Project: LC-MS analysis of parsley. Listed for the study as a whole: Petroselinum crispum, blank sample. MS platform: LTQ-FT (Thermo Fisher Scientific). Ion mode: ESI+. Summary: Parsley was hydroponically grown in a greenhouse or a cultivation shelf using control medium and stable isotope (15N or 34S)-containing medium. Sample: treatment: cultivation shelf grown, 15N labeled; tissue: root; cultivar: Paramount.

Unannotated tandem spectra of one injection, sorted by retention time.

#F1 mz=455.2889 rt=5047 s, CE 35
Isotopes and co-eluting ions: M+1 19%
313.3897 = 761
393.3679 = 56
437.2589 = 999

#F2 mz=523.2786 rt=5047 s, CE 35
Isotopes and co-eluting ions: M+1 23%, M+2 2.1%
337.3514 = 999
338.3779 = 350
505.3104 = 173
506.3088 = 57

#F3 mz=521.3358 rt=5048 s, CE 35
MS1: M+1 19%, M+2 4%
185.0948 = 360
503.4484 = 999

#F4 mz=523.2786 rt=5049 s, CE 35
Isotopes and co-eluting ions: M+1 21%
337.3517 = 999
504.6999 = 52
505.4468 = 85

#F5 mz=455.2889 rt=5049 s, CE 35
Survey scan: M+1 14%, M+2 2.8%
313.3492 = 611
437.2060 = 999

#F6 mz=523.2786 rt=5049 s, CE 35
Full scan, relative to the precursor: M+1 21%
337.3495 = 999
338.3907 = 174
505.2952 = 166

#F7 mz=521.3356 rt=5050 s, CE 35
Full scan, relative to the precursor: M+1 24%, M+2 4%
185.0462 = 423
503.4427 = 999

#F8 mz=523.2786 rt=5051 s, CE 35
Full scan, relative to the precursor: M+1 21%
337.3450 = 999
504.6857 = 41
505.3042 = 98

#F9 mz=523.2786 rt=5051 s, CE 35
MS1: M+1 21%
337.3346 = 999
338.4097 = 304
505.2809 = 179
506.3187 = 44

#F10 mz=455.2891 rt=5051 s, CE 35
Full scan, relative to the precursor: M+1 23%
313.3674 = 609
393.3093 = 41
437.2387 = 999

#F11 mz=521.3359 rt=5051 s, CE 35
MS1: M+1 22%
185.0191 = 482
503.4085 = 999

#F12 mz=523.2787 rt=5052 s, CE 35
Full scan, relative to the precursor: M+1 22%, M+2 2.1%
337.3358 = 999
505.2968 = 95
